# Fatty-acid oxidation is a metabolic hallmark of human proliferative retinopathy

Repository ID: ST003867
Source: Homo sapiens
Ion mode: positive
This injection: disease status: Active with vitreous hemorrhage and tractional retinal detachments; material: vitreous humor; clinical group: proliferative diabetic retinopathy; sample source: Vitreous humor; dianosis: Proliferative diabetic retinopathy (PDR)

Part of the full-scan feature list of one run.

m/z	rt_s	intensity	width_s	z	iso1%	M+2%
344.228	340	1.2e6	6	1	15	-
217.107	340	7.8e5	25	-	-	-
367.238	340	5.6e5	3	1	25	-
360.362	340	2.5e5	7	1	28	-
130.050	340	1.2e5	3	-	-	-
236.201	341	1.1e6	4	1	15	-
99.080	341	3.5e5	16	-	-	-
275.124	341	1.4e5	15	-	-	-
372.066	341	5.8e5	17	-	-	-
298.347	341	3.5e5	5	1	21	-
214.084	342	1.9e5	12	-	-	-
349.110	342	1.9e5	7	-	-	-
549.416	342	1.8e5	4	2	42	-
332.331	343	1.1e6	6	1	22	-
414.430	343	1.4e5	4	1	23	-
277.089	344	9.4e5	5	1	9	-
244.079	345	8.6e5	7	1	8	-
270.315	345	2.0e5	5	1	21	-
126.077	345	1.6e5	4	-	-	-
214.085	345	1.4e5	9	-	-	-
100.076	346	4.9e5	81	1	7	-
364.121	346	4.2e5	2	-	-	-
186.076	346	1.2e5	6	-	-	-
140.038	346	1.1e5	5	-	-	-
167.074	346	1.1e5	5	-	-	-
359.196	346	1.1e5	4	-	-	-
304.300	346	6.5e5	5	1	22	-
125.107	347	1.1e6	4	1	7	-
112.050	347	8.7e5	2	-	-	-
207.110	347	1.5e5	4	-	-	-
535.400	347	1.5e5	6	2	48	-
217.107	347	7.7e5	25	-	-	-
143.118	347	6.5e5	4	1	6	-
214.085	347	1.6e5	4	-	-	-
141.000	348	1.5e6	26	-	-	-
216.085	348	1.1e6	50	-	-	-
262.180	348	3.7e5	7	1	18	-
280.090	348	2.1e5	4	-	-	-
375.285	348	1.2e5	5	-	-	-
202.107	348	4.4e5	5	1	9	-
175.071	348	2.1e5	5	-	-	-
258.108	348	1.9e5	4	-	-	-
262.038	349	9.5e5	6	1	10	6
364.121	349	3.6e5	3	-	-	-
320.204	349	1.3e5	18	1	28	-
368.425	349	1.8e6	3	1	20	3
296.169	349	1.7e6	4	1	11	-
214.155	349	6.0e5	3	1	12	-
147.076	349	2.4e5	2	-	-	-
125.986	349	2.3e5	28	-	-	-
265.118	349	1.5e5	2	-	-	-
154.122	349	1.4e5	4	-	-	-
224.113	351	4.6e5	5	1	10	-
306.002	351	1.7e5	6	-	-	-
286.310	351	1.2e5	4	-	-	-
139.050	351	1.2e5	8	-	-	-
246.095	351	1.6e6	6	1	8	-
403.171	351	1.4e6	9	1	17	-
380.095	352	1.0e6	9	1	18	-
188.054	352	2.2e5	4	-	-	-
571.429	352	1.7e5	4	2	65	-
358.368	352	1.3e5	4	1	25	-
228.269	352	1.2e5	5	-	-	-
375.140	352	3.4e5	9	1	19	-
340.394	352	3.2e5	4	1	21	-
202.216	352	2.0e5	4	-	-	-
256.263	352	1.9e5	4	1	18	-
358.113	352	1.5e5	9	-	-	-
245.074	353	2.5e5	6	-	-	-
402.077	353	1.4e5	10	1	18	-
170.092	354	4.1e5	4	-	-	-
230.190	354	1.2e5	3	-	-	-
112.050	354	1.6e6	2	-	-	-
258.279	354	4.5e5	4	1	15	-
364.121	354	2.4e5	3	-	-	-
244.206	354	1.8e5	4	1	14	-
372.243	354	1.7e5	4	1	27	-
242.284	355	3.2e5	5	1	17	-
358.228	355	1.5e5	4	1	27	-
186.221	355	4.6e5	18	1	14	-
312.362	355	4.5e5	4	1	25	-
430.389	355	2.8e5	4	1	31	-
122.096	355	2.7e5	43	-	-	-
233.190	355	2.0e5	4	1	20	-
557.413	355	1.5e5	20	2	59	-
200.237	356	7.5e5	3	1	12	-
272.258	356	1.9e5	3	-	-	-
282.049	356	1.5e5	5	-	-	-
266.075	356	1.8e6	4	1	9	-
244.093	356	1.4e6	4	1	9	-
318.300	356	2.4e5	5	1	19	-
214.084	356	1.8e5	7	-	-	-
89.034	356	1.6e5	4	-	-	-
509.160	356	1.5e5	3	-	-	-
245.186	357	5.8e5	5	1	12	-
487.178	357	2.5e5	3	1	25	-
130.050	357	1.5e5	3	-	-	-
340.259	358	1.6e5	4	1	20	-
214.085	358	1.5e5	5	-	-	-
388.254	358	9.7e5	5	1	16	-
230.140	358	6.0e5	79	1	13	-
402.358	358	2.3e5	4	1	29	-
371.227	358	1.7e5	5	1	24	-
212.118	358	1.2e5	3	-	-	-
230.248	359	1.6e6	4	1	13	-
284.331	359	3.7e5	4	1	20	-
146.081	359	3.5e5	8	1	8	-
231.170	359	1.5e6	4	1	10	-
149.023	359	6.9e5	52	-	-	-
593.442	359	1.7e5	4	2	63	-
288.290	360	4.3e5	5	1	15	-
293.063	360	2.2e5	6	1	12	-
300.165	360	1.6e5	5	-	-	-
80.948	360	2.2e5	20	-	-	-
131.064	360	1.3e5	4	-	-	-
185.103	360	1.2e5	4	-	-	-
152.043	361	4.3e5	4	-	-	-
278.248	361	9.3e5	3	1	16	-
290.269	361	7.1e5	4	1	15	-
626.158	361	3.4e5	4	1	36	47
219.174	361	2.9e5	4	1	23	-
130.050	361	1.2e5	3	-	-	-
339.207	362	8.4e5	3	1	21	-
141.959	362	3.4e5	10	-	-	-
217.154	363	1.5e6	4	1	10	-
274.274	363	2.3e5	4	1	17	-
263.074	363	5.0e5	8	1	8	-
349.110	363	3.3e5	7	1	12	-
103.956	363	1.7e5	12	-	-	-
221.045	364	3.7e5	6	-	-	-
124.087	364	1.4e6	9	-	-	-
169.986	364	1.3e6	6	-	-	-
128.018	364	7.0e5	2	-	-	-
316.982	364	3.1e5	7	-	-	-
199.063	364	2.8e5	6	-	-	-
294.243	364	2.0e5	3	1	25	-
200.201	364	1.7e5	4	-	-	-
579.426	364	1.5e5	9	2	62	-
146.980	365	1.4e6	12	-	-	-
148.004	365	9.0e5	3	-	-	-
203.139	365	6.4e5	2	-	-	-
188.152	365	4.8e5	4	1	11	-
420.015	365	3.1e5	5	-	-	-
108.011	365	4.7e5	5	-	-	-
112.050	365	3.1e5	4	-	-	-
398.033	365	2.5e5	4	-	-	-
273.018	365	1.9e5	4	-	-	-
295.000	365	1.4e5	5	-	-	-
127.021	365	1.3e5	5	-	-	-
182.190	366	1.8e6	2	1	13	-
295.151	366	5.6e5	3	1	14	9
258.108	366	3.0e5	3	-	-	-
523.048	366	2.5e5	4	-	-	-
251.037	366	2.4e5	4	-	-	-
162.040	366	1.7e5	3	-	-	-
773.077	366	1.4e5	3	-	-	-
280.090	366	2.5e5	5	-	-	-
441.997	366	2.0e5	5	-	-	-
227.175	366	1.6e5	5	-	-	-
167.048	366	1.3e5	5	-	-	-
265.118	366	1.3e5	2	-	-	-
364.121	367	8.9e5	2	-	-	-
327.207	367	1.3e5	3	-	-	-
342.139	367	1.1e5	2	-	-	-
87.055	367	6.2e5	10	1	5	-
463.979	367	1.6e5	6	-	-	-
262.238	367	1.2e5	4	-	-	-
203.052	368	1.6e6	2	-	-	-
157.170	368	2.1e5	4	-	-	-
512.102	368	1.4e5	3	-	-	-
615.455	368	1.2e5	5	2	90	-
423.147	368	1.2e5	4	-	-	-
200.092	368	1.1e5	4	-	-	-
147.076	368	6.0e5	2	-	-	-
131.156	368	3.7e5	4	1	11	-
132.076	368	2.7e5	4	-	-	-
381.079	368	1.9e5	5	-	-	-
175.119	368	1.5e5	2	-	-	-
295.287	368	1.2e5	2	-	-	-
118.086	368	1.1e5	5	-	-	-
140.070	369	4.1e5	4	-	-	-
467.137	369	1.5e5	8	-	-	-
300.290	369	1.3e5	4	-	-	-
416.316	369	1.2e5	4	1	38	-
214.084	369	1.4e5	11	-	-	-
146.980	370	1.7e6	8	-	-	-
184.170	370	1.1e5	4	-	-	-
96.044	370	6.5e5	5	1	5	-
173.081	370	1.3e5	24	-	-	-
215.139	371	1.2e5	6	-	-	-
244.079	371	4.1e5	6	1	9	-
124.087	372	1.7e6	10	-	-	-
141.000	372	1.2e6	24	-	-	-
299.306	372	1.4e5	3	-	-	-
246.095	372	6.6e5	6	1	10	-
142.097	372	3.2e5	17	-	-	-
127.073	372	2.7e5	4	-	-	-
601.439	372	1.6e5	14	2	66	-
214.095	372	1.4e5	17	-	-	-
86.060	373	7.9e5	5	1	3	-
150.058	373	7.3e5	4	1	5	4
189.123	373	1.9e5	4	-	-	-
158.190	373	1.1e5	4	-	-	-
187.144	374	7.5e5	4	1	9	-
245.074	374	1.5e6	5	1	6	-
101.071	374	8.5e5	8	-	-	-
87.055	374	7.4e5	12	1	3	-
295.151	375	7.9e5	4	1	11	8
217.107	375	7.4e5	13	-	-	-
327.207	375	1.9e5	3	1	23	-
201.123	375	1.2e5	7	-	-	-
432.280	375	6.6e5	5	1	16	-
267.170	375	2.5e5	3	1	16	-
162.040	375	1.7e5	5	-	-	-
405.202	376	2.7e5	4	1	21	-
279.174	376	2.0e5	4	1	14	-
272.258	376	2.2e5	4	1	22	-
637.468	376	1.2e5	4	2	68	-
112.050	377	8.3e5	4	1	4	-
134.032	377	6.6e5	4	-	-	-
103.956	377	2.3e5	8	-	-	-
121.966	377	1.6e5	7	-	-	-
105.954	377	1.4e5	7	-	-	-
145.985	377	1.7e5	9	-	-	-
86.096	377	1.5e5	4	-	-	-
214.084	377	1.4e5	12	-	-	-
271.274	378	3.8e5	4	1	19	-
341.352	378	2.4e5	3	1	31	-
205.050	378	2.2e5	5	-	-	-
267.077	378	2.1e5	5	-	-	-
205.079	378	1.5e5	22	-	-	-
86.096	379	5.5e5	3	1	4	-
80.948	379	3.3e5	24	-	-	-
373.160	379	3.1e5	2	-	-	-
125.986	379	3.0e5	30	-	-	-
167.013	379	2.0e5	57	-	-	-
179.081	379	1.8e5	4	-	-	-
364.121	379	1.6e5	3	-	-	-
86.095	379	1.5e5	3	1	13	-
211.108	379	3.2e5	4	-	-	-
235.591	379	2.9e5	4	1	16	-
623.453	379	1.8e5	8	2	78	-
234.773	379	1.8e5	4	1	10	-
257.162	379	1.2e5	4	-	-	-
236.177	380	8.3e5	4	1	16	4
305.157	380	3.8e5	26	-	-	-
214.084	380	1.3e5	13	-	-	-
154.072	381	3.8e5	4	-	-	-
157.133	382	1.2e5	26	-	-	-
295.151	382	2.8e5	4	1	15	-
206.046	382	1.4e5	4	-	-	-
265.091	382	1.2e5	4	-	-	-
165.113	383	5.9e5	59	-	-	-
100.076	383	4.5e5	14	-	-	-
279.174	384	3.0e5	4	1	15	-
146.154	384	1.2e5	4	-	-	-
138.995	385	1.2e5	9	-	-	-
100.050	385	1.2e6	4	1	3	2
118.065	385	8.7e5	45	-	-	-
122.032	386	8.9e5	4	1	3	-
141.959	386	5.4e5	9	-	-	-
142.123	386	3.5e5	47	-	-	-
184.985	386	1.4e5	10	-	-	-
182.985	386	8.6e5	11	-	-	-
645.466	386	1.6e5	7	2	60	-
293.084	387	1.2e5	7	-	-	-
250.178	389	4.0e5	24	1	13	-
184.144	389	1.3e5	10	-	-	-
101.071	389	1.6e6	14	-	-	-
217.107	389	6.9e5	18	-	-	-
114.066	390	4.7e5	2	-	-	-
285.290	390	2.1e5	4	1	18	-
246.108	390	1.9e5	4	-	-	-
385.379	390	8.1e5	4	1	23	3
136.048	390	8.1e5	2	-	-	-
135.003	390	5.7e5	14	-	-	-
87.055	390	5.7e5	13	-	-	-
268.090	390	2.2e5	4	-	-	-
116.107	390	1.3e5	39	-	-	-
227.175	391	1.1e6	4	2	23	-
90.977	391	1.2e5	8	-	-	-
498.401	391	1.2e5	4	-	-	-
475.325	391	4.7e5	5	1	26	-
138.091	391	3.5e5	5	1	9	-
476.306	392	4.3e5	5	1	19	-
120.065	392	1.7e5	5	-	-	-
160.133	392	1.5e5	4	-	-	-
156.138	392	9.8e5	4	1	11	-
144.138	392	1.4e5	5	-	-	-
217.014	392	1.3e5	3	-	-	-
83.085	392	1.3e5	5	-	-	-
667.478	392	1.2e5	3	-	-	-
113.476	393	2.8e5	6	-	-	-
100.112	393	1.0e6	4	1	6	-
289.047	394	1.4e6	6	1	10	50
137.045	394	7.4e5	5	-	-	-
152.022	394	5.2e5	3	-	-	-
177.075	394	4.0e5	6	-	-	-
250.104	394	4.0e5	3	-	-	-
114.660	394	2.2e5	4	-	-	-
228.122	395	7.1e5	4	-	-	-
766.573	395	2.7e5	4	1	73	-
194.007	395	2.0e5	4	-	-	-
146.154	396	3.1e5	3	-	-	-
158.118	396	1.9e5	5	-	-	-
113.059	396	1.5e5	5	-	-	-
249.061	397	7.9e5	5	1	19	-
146.060	397	2.9e5	4	-	-	-
159.092	397	2.4e5	4	-	-	-
357.347	397	2.1e5	4	-	-	-
163.075	397	1.6e5	43	-	-	-
427.389	397	1.3e5	3	-	-	-
132.081	397	1.3e5	2	-	-	-
794.605	397	5.5e5	4	1	47	-
114.099	397	3.5e5	2	-	-	-
792.589	397	1.6e5	4	-	-	-
90.065	397	1.1e5	2	-	-	-
796.584	398	2.2e5	3	1	49	-
227.079	398	1.7e5	3	-	-	-
217.014	398	1.5e5	3	-	-	-
796.622	398	2.3e5	4	1	57	-
244.075	399	1.5e6	4	1	7	5
217.107	399	6.8e5	3	1	11	-
768.590	399	4.5e5	4	1	45	-
246.108	399	1.8e5	3	-	-	-
268.090	399	1.6e5	3	-	-	-
744.590	400	2.5e5	7	1	47	-
120.065	400	2.3e5	20	-	-	-
267.112	400	2.3e5	5	1	13	-
742.574	400	1.7e5	4	1	50	-
114.091	400	6.6e5	4	-	-	-
146.980	400	3.4e5	14	-	-	-
87.398	401	2.8e5	4	-	-	-
87.398	401	1.4e5	3	-	-	-
104.070	401	1.4e5	4	-	-	-
84.507	401	1.4e5	2	-	-	-
406.132	401	1.3e5	5	1	17	-
155.154	401	6.0e5	4	1	12	-
421.340	401	2.7e5	5	1	25	-
172.133	401	2.1e5	5	-	-	-
87.622	401	1.4e5	4	-	-	-
774.601	402	2.3e5	5	1	57	-
399.358	402	2.3e5	3	1	29	-
772.584	402	2.0e5	4	1	56	-
290.117	402	2.0e5	3	-	-	-
209.092	402	9.7e5	3	1	9	3
184.073	402	5.0e5	6	1	6	-
192.065	402	4.6e5	4	1	10	-
426.357	402	2.0e5	4	1	29	-
772.622	402	1.5e5	4	1	35	-
718.575	402	1.1e5	7	-	-	-
136.076	402	1.1e5	5	-	-	-
780.551	403	1.2e6	4	1	51	-
84.508	403	9.8e5	4	-	-	-
84.507	403	4.4e5	5	-	-	-
84.619	403	4.3e5	4	-	-	-
84.284	403	3.0e5	4	-	-	-
84.619	403	2.1e5	4	-	-	-
253.056	403	1.8e5	4	-	-	-
784.571	403	1.7e5	3	-	-	-
231.074	403	1.7e5	5	-	-	-
84.283	403	1.4e5	3	-	-	-
144.982	403	6.3e5	3	-	-	-
349.110	403	2.2e5	5	1	15	-
783.068	403	1.3e5	3	-	-	-
746.570	404	1.8e5	4	1	45	-
114.091	404	7.2e5	10	-	-	-
329.316	404	2.6e5	4	1	21	-
754.535	404	2.5e5	4	1	37	-
763.604	404	1.5e5	4	-	-	-
124.087	405	1.6e6	4	-	-	-
732.554	405	1.5e6	4	1	43	-
117.066	405	1.4e6	4	1	3	-
746.606	405	3.9e5	5	1	47	14
130.050	405	3.7e5	7	-	-	-
144.138	405	1.6e5	4	-	-	-
174.014	405	5.5e5	6	1	7	-
132.077	405	2.0e5	2	-	-	-
162.112	405	1.4e5	3	-	-	-
268.154	405	1.2e5	4	-	-	-
231.972	405	1.1e5	5	-	-	-
166.086	406	1.0e6	2	-	-	-
120.081	406	6.5e5	2	-	-	-
158.027	407	1.6e6	4	-	-	-
210.050	407	3.9e5	3	-	-	-
81.617	407	2.0e5	4	-	-	-
217.107	407	6.2e5	11	-	-	-
144.982	407	5.7e5	7	-	-	-
149.023	407	5.6e5	3	-	-	-
520.333	407	2.5e5	5	1	23	-
184.090	407	2.2e5	3	-	-	-
400.342	407	2.0e5	3	1	28	-
270.978	407	1.4e5	6	-	-	-
128.131	408	1.1e6	2	-	-	-
274.085	408	4.2e5	4	1	10	-
211.053	408	1.4e5	2	-	-	-
171.149	408	1.8e6	19	-	-	-
218.100	408	6.3e5	2	-	-	-
173.130	408	5.5e5	2	-	-	-
720.554	408	1.5e5	4	1	50	-
